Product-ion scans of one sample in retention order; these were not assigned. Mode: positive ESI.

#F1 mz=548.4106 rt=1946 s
Peak m/z;I
95.0790;0.20
97.0978;0.30
111.1126;0.13
133.0842;0.57
265.1681;0.21
277.2821;0.11
283.1805;0.12
296.3329;0.19
298.3448;1.00
299.3326;0.20
309.1958;0.25
309.2828;0.18
310.1936;0.12
327.2027;0.17
328.2086;0.11
339.3238;0.50
353.2189;0.28
383.3545;0.14
384.3457;0.11
397.2504;0.16
415.2569;0.13
441.2632;0.23
459.2919;0.30
485.3052;0.13
503.3020;0.46
504.3100;0.11
545.4567;0.14
546.4039;0.51

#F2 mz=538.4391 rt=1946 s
Peak m/z;I
284.3311;0.04
297.1525;0.04
298.3468;0.06
536.6085;1.00

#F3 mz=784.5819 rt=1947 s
Peak m/z;I
91.0428;0.03
96.1018;0.03
97.0550;0.03
103.0332;0.08
103.0883;0.05
117.0873;0.03
272.1969;0.03
283.2841;0.03
284.2593;0.04
309.2822;0.04
316.2888;0.03
339.3215;0.08
341.3312;0.05
357.3200;0.04
365.2776;0.03
369.3793;0.05
373.0291;0.03
383.3468;0.03
401.7844;0.03
407.3023;0.03
411.2053;0.03
425.3394;0.03
432.8119;0.03
439.3318;0.03
517.2764;0.03
767.5435;0.07
768.5903;0.04
784.5737;1.00

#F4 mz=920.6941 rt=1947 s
Peak m/z;I
115.9570;0.26
138.1429;0.35
150.0518;0.32
230.1448;0.44
324.8141;0.75
357.3033;0.40
359.0263;0.43
383.1324;0.29
399.3082;0.83
407.3404;0.47
421.1512;0.38
421.3498;0.42
452.1078;0.27
485.1396;0.27
502.3507;0.27
549.4880;0.32
563.6022;0.34
591.5242;0.45
650.4346;0.27
774.4725;0.32
779.0269;0.51
785.5458;0.35
796.4456;0.29
856.7812;0.45
904.1511;0.32
904.6267;0.45
905.6843;1.00
906.7711;0.73

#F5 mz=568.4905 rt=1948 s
Peak m/z;I
95.0810;0.14
109.1177;0.10
117.0926;0.21
133.0754;0.15
283.1786;0.12
285.2645;0.23
309.2209;0.10
311.2846;0.10
315.2810;0.10
327.1963;0.15
329.3021;1.00
330.3062;0.18
339.3141;0.15
342.2177;0.09
353.2212;0.11
371.2268;0.91
397.2308;0.12
415.2414;0.10
436.3722;0.10
475.3946;0.18
493.4188;0.10
547.3336;0.15
551.4500;0.38
552.5009;0.20
553.4269;0.23
554.4362;0.13
566.4467;0.13
566.5790;0.15

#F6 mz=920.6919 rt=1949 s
Peak m/z;I
89.0611;0.27
117.0836;0.59
133.0807;0.62
310.1961;0.25
314.3209;0.32
315.3514;0.20
341.3384;0.25
357.3478;0.42
359.0046;0.27
378.7690;0.32
396.3727;0.28
401.3921;0.25
523.1732;0.25
531.3370;0.20
538.3906;0.31
554.2756;0.31
579.4722;0.30
632.4567;0.21
679.6129;0.28
708.9077;0.18
728.5270;0.25
795.5184;0.17
879.7804;0.17
905.6786;1.00
906.6898;0.48
917.0977;0.26
917.4611;0.16
917.8334;0.16

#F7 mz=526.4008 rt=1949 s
Peak m/z;I
97.0951;0.11
109.1007;0.11
133.0825;0.16
265.1628;0.10
283.1770;0.17
285.2771;0.95
286.2774;0.27
309.2051;0.12
311.2054;0.12
315.2925;0.34
327.2062;0.49
328.2122;0.15
329.2968;0.28
339.3184;0.25
353.2162;0.11
391.3445;0.12
444.2579;0.10
449.3846;0.17
459.2707;0.18
493.3644;0.12
503.2942;0.27
507.4296;0.39
508.4606;0.39
509.4130;0.13
510.4221;0.17
523.5986;1.00
524.4529;0.22
524.5966;0.53

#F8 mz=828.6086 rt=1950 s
Peak m/z;I
134.0838;0.10
147.0767;0.08
228.2117;0.09
303.2054;0.09
312.3150;0.10
316.2444;0.08
334.7856;0.08
342.3510;0.07
351.3013;0.08
355.3333;0.12
369.3768;0.12
383.8130;0.12
402.1106;0.09
403.3065;0.07
426.3925;0.07
437.1933;0.07
454.1964;0.07
519.9119;0.07
585.3489;0.07
649.4611;0.07
702.4982;0.08
722.6380;0.07
762.5808;0.07
776.5405;0.10
795.6768;0.09
812.8333;0.07
822.9202;0.09
828.6008;1.00

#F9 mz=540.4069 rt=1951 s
Peak m/z;I
297.1589;0.05
327.1980;0.20
407.3016;0.05
523.4153;0.04
523.5137;0.04
537.6127;1.00
538.6052;0.40

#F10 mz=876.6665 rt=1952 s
Peak m/z;I
89.0549;0.31
101.0661;0.35
105.0659;0.28
117.0888;0.28
125.1283;0.27
131.0688;0.27
133.1019;0.36
134.0771;0.27
307.2213;0.35
311.3390;0.40
313.3175;0.47
326.7384;0.37
328.7581;0.69
336.7976;0.31
359.3112;0.28
367.8519;0.28
369.3617;0.94
427.3937;0.52
442.3335;0.38
447.7867;0.28
485.4131;0.32
486.3046;0.51
656.4855;0.28
860.6423;1.00
861.6195;0.53
862.6140;0.50
869.9248;0.47
876.6736;0.75

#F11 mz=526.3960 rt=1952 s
Peak m/z;I
109.0978;0.15
133.0860;0.86
134.0824;0.13
270.3100;0.15
283.1919;0.19
285.2771;0.68
295.2981;0.17
303.2975;0.17
309.1877;0.32
327.1976;0.89
328.2169;0.29
329.3016;0.21
339.3204;0.33
353.2076;0.23
371.2211;0.12
383.3458;0.26
431.3631;0.21
441.2534;0.16
449.3925;0.13
460.2644;0.17
485.3053;0.14
503.2979;0.72
507.4159;0.57
508.4541;0.34
509.4338;0.23
523.6014;1.00
524.4343;0.33
524.6001;0.58

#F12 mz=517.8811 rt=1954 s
Peak m/z;I
91.0546;0.44
99.0763;0.66
101.0538;0.54
103.0325;0.44
109.1003;0.76
111.1530;0.41
137.0920;0.46
255.2220;0.71
262.1725;0.51
265.1861;0.39
307.2615;0.54
309.2798;0.91
310.2844;0.38
326.2352;0.40
336.2640;0.48
341.3487;0.39
353.1765;0.44
359.2739;0.41
378.2013;0.43
383.3551;0.51
394.3277;0.44
439.3499;0.62
457.3854;0.74
470.3047;0.50
483.3581;0.56
502.3204;0.66
503.4007;0.52
515.4415;1.00

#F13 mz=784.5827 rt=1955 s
Peak m/z;I
95.0799;0.01
96.0822;0.01
109.0976;0.03
171.1501;0.02
177.1183;0.01
227.1881;0.01
262.2087;0.01
309.2721;0.03
311.2173;0.01
331.7377;0.01
333.2633;0.01
347.2399;0.02
353.2215;0.01
357.7611;0.01
359.2881;0.03
361.2745;0.01
365.2771;0.01
383.9456;0.01
401.3148;0.02
403.2953;0.02
515.4022;0.01
581.2958;0.01
665.5844;0.02
734.6067;0.01
750.6104;0.01
767.5594;0.05
768.5907;0.02
784.5742;1.00

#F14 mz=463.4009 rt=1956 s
Peak m/z;I
71.9150;0.17
107.0922;0.27
119.0744;0.17
274.2234;0.16
282.2297;0.19
283.1701;0.36
293.2882;0.19
294.1089;0.24
297.2660;1.00
298.2415;0.24
303.2494;0.30
313.2512;0.24
324.1338;0.21
329.3088;0.21
347.3094;0.19
393.3637;0.21
404.3384;0.24
409.3766;0.17
416.2560;0.19
431.3951;0.24
443.3348;0.23
444.3474;0.46
445.3225;0.26
446.3628;0.17
447.3354;0.37
460.3994;0.17
461.2292;0.18
461.3746;0.19

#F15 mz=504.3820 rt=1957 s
Peak m/z;I
93.0759;0.25
95.0782;0.49
107.1009;0.20
108.0332;0.19
109.0883;0.50
111.1087;0.29
121.1001;0.20
133.0833;0.30
258.1720;0.17
265.1579;0.17
266.1753;0.16
291.2299;0.20
298.2541;0.21
306.2418;0.19
337.2587;0.17
359.2148;0.18
361.2975;0.18
362.2169;0.21
371.2552;0.20
383.3633;0.23
386.2459;0.17
390.2952;0.18
397.2440;0.28
433.4098;0.24
449.3808;0.21
470.4455;0.22
486.3352;0.17
502.4139;1.00

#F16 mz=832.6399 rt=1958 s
Peak m/z;I
117.0917;0.01
133.0869;0.04
269.2892;0.01
309.1755;0.01
310.1906;0.02
313.3105;0.05
314.3120;0.02
357.3360;0.03
359.3203;0.01
397.2421;0.02
398.2549;0.01
401.3710;0.01
441.2823;0.02
591.3524;0.02
772.6284;0.01
815.5987;0.16
816.6110;0.27
817.6055;0.08
829.9468;0.01
832.6359;1.00

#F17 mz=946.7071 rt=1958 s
Peak m/z;I
113.0602;0.65
117.0763;0.90
129.1048;0.94
133.0792;0.63
339.3159;0.90
343.7591;0.94
344.0444;0.12
353.2344;1.00
459.2778;0.29
576.3631;0.31
661.4267;0.63
663.2410;0.31
681.1270;0.16
823.8251;0.41
886.6422;0.41
930.6749;0.69
931.6703;0.33
932.6530;0.45
943.8924;0.22
944.2344;0.16

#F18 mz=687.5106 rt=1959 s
Peak m/z;I
283.2538;0.09
291.2084;0.17
311.2968;0.07
349.2572;0.11
355.0704;0.10
356.0727;0.14
357.0688;0.08
407.3051;0.20
421.2935;0.55
429.0887;0.32
430.0966;0.34
431.0830;0.18
443.3214;0.08
461.3284;0.35
462.3255;0.08
463.3311;0.11
465.3360;0.09
483.3274;0.08
617.4114;0.36
618.4006;0.16
635.4151;1.00
636.4213;0.33
637.4177;0.12
653.4397;0.11
654.4152;0.09
671.4924;0.13
685.2120;0.14
685.5305;0.08

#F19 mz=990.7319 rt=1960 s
Peak m/z;I
133.0867;0.61
158.1159;0.66
284.2887;0.64
311.3229;1.00
369.3817;0.48
369.7578;0.16
427.4200;0.89
436.3453;0.70
504.4549;0.55
539.1432;0.38
582.0917;0.33
582.5201;0.12
712.2592;0.11
721.4888;0.11
769.4577;0.62

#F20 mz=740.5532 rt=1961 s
Peak m/z;I
97.1004;0.01
134.1131;0.01
171.1286;0.02
227.1998;0.02
254.0910;0.01
284.7446;0.01
303.2162;0.02
307.2564;0.01
309.2722;0.03
310.2754;0.01
311.3227;0.01
315.2440;0.02
328.7484;0.01
333.2818;0.01
353.2205;0.01
359.2632;0.01
372.7690;0.01
411.3733;0.01
493.3889;0.01
544.5137;0.01
563.5140;0.01
710.5455;0.01
723.5153;0.05
724.5386;0.01
737.0587;0.01
737.5648;0.01
738.5373;0.02
740.5513;1.00

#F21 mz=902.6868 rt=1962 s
Peak m/z;I
272.1623;0.67
295.3058;0.41
340.3287;0.43
383.3508;0.25
386.4576;0.39
394.3157;1.00
441.2832;0.46
449.2957;0.20
569.0228;0.43
703.8690;0.33
713.8846;0.28
718.9360;0.18
722.2671;0.23
751.9317;0.25
777.6215;0.08
887.6416;0.64
888.6783;0.41
899.8734;0.26

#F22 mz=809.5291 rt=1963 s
Peak m/z;I
101.0568;0.14
157.0993;0.17
291.2480;0.09
303.1586;0.02
311.3096;0.06
341.1495;0.03
341.3221;0.15
349.2639;0.09
365.2530;0.18
396.2246;0.05
420.3262;0.18
424.3945;0.09
448.1677;0.11
458.3027;0.12
523.3679;0.11
535.8688;0.06
566.4689;0.12
571.2638;0.13
617.2743;0.12
721.6479;0.11
722.1213;0.08
722.4587;0.15
722.7642;0.04
806.2313;0.12
806.4650;0.06
807.2528;0.09
809.5377;1.00

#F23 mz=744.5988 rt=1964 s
Peak m/z;I
262.2603;0.21
263.2423;0.13
265.1402;0.14
299.7318;0.14
307.2432;0.13
309.2931;0.15
312.8521;0.15
313.2989;0.49
314.3284;0.15
323.2087;0.14
339.3178;0.12
347.2610;0.17
357.3271;0.38
393.1126;0.13
397.2371;0.30
401.3796;0.13
431.3431;0.14
471.1253;0.13
503.2945;0.34
544.5164;0.20
562.5225;0.15
595.4919;0.15
726.6099;0.14
727.5662;1.00
728.5492;0.53
729.5332;0.51
741.5767;0.20
742.5438;0.17

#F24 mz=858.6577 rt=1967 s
Peak m/z;I
309.1999;0.47
327.2072;0.36
341.3622;0.23
349.2583;0.61
384.3691;0.28
394.1555;0.16
425.2132;0.29
442.2753;0.36
465.3702;0.28
469.3696;0.26
485.2805;0.30
523.4266;0.27
592.3888;0.33
592.5245;0.22
598.4850;0.21
714.5550;0.19
724.4277;0.30
762.4330;0.24
797.5986;0.25
810.5269;0.16
841.6396;0.27
842.6593;0.61
843.6191;0.53
844.6471;0.35
845.6586;0.16
854.9258;0.15
855.2830;0.16
858.6542;1.00

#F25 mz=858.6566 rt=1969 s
Peak m/z;I
95.0830;0.15
109.0976;0.25
110.0959;0.11
124.1211;0.12
133.0810;0.20
262.1725;0.15
267.1888;0.13
300.1974;0.11
309.1842;0.36
338.2197;0.11
339.3378;0.13
349.2445;0.12
383.3471;0.21
397.2325;0.13
407.2828;0.12
442.2949;0.27
534.4271;0.10
560.4344;0.13
562.1630;0.11
592.3693;0.11
599.4373;0.10
642.5912;0.12
772.5794;0.12
841.5906;0.16
842.6396;1.00
842.8524;0.18
843.6187;0.70
844.6212;0.18

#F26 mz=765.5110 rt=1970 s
Peak m/z;I
91.0506;0.04
101.0572;0.07
109.0984;0.04
119.0790;0.04
133.0787;0.04
273.2020;0.03
284.3018;0.03
292.2262;0.05
309.1976;0.03
309.2747;0.05
311.2989;0.29
312.2986;0.03
380.7628;0.03
407.2920;0.04
408.3057;0.04
425.3134;0.05
469.8016;0.05
503.2620;0.04
537.3790;0.04
598.3708;0.04
632.5916;0.04
669.4561;0.06
670.4592;0.07
733.4320;0.03
751.5604;0.03
762.5548;0.04
763.5756;0.11
765.5125;1.00

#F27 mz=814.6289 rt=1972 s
Peak m/z;I
95.0717;0.01
97.0917;0.01
111.1199;0.02
117.0854;0.03
124.1307;0.01
133.0826;0.05
309.1973;0.02
339.3281;0.05
340.3213;0.02
353.2024;0.02
383.3621;0.04
384.3404;0.01
397.2458;0.02
431.6688;0.01
490.3941;0.01
547.3381;0.03
548.3444;0.02
711.5631;0.01
797.5972;0.16
797.7940;0.03
798.5999;0.30
799.6019;0.07
800.6154;0.03
811.5678;0.01
814.6228;1.00

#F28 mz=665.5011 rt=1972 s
Peak m/z;I
101.0553;0.20
117.0884;0.73
262.1801;0.31
270.2169;0.23
291.2083;1.00
298.7140;0.19
309.2259;0.19
310.2332;0.31
311.2893;0.52
313.1762;0.18
349.2680;0.66
350.2538;0.20
361.2460;0.19
405.3107;0.18
407.2962;0.70
461.4261;0.19
465.3383;0.53
479.4305;0.19
482.3589;0.38
483.3816;0.26
523.3951;0.22
556.4235;0.25
598.4283;0.22
617.4515;0.24
639.4447;0.21
662.5118;0.51
663.4415;0.55
665.5012;0.44

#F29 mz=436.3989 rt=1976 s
Peak m/z;I
47.9410;0.08
101.0513;0.12
105.1115;0.15
111.1114;0.11
117.0924;0.12
146.0504;0.15
285.2830;1.00
286.2808;0.15
299.2827;0.05
304.3038;0.09
306.1191;0.14
306.2876;0.05
308.2481;0.09
315.0716;0.08
321.2132;0.15
342.9712;0.06
343.3055;0.37
344.3537;0.11
361.3402;0.22
401.2620;0.12
408.2182;0.05
419.2396;0.05
419.3763;0.59
421.3740;0.15
423.4924;0.08
434.2841;0.09

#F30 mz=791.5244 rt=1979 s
Peak m/z;I
101.0592;0.07
133.0757;0.08
287.2687;0.06
333.0921;0.06
342.3326;0.07
353.2559;0.07
354.1204;0.07
400.3951;0.05
411.3751;0.05
419.1900;0.08
423.2304;0.07
427.1771;0.07
427.3632;0.06
447.2907;0.06
572.9813;0.04
581.3262;0.06
589.4440;0.05
603.5313;0.07
605.5498;0.05
616.4689;0.05
639.4484;0.06
656.4791;0.04
692.4594;0.05
730.4193;0.05
774.5064;0.09
776.5646;0.04
780.6685;0.05
791.5341;1.00

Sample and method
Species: Bacillus velezensis
Instrument: micrOTOF-Q II
Study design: Marine bacterial isolates were grown in A1 liquid medium and extracted with ethyl acetate for molecular networking. The runs cover different isolates plus a medium control.
Preparation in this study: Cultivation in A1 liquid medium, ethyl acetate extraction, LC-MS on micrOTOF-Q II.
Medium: A1 liquid medium
Extract: ethyl acetate
Material: culture extract
Dataset: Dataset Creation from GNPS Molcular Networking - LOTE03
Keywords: Marine, Bacteria
Accession: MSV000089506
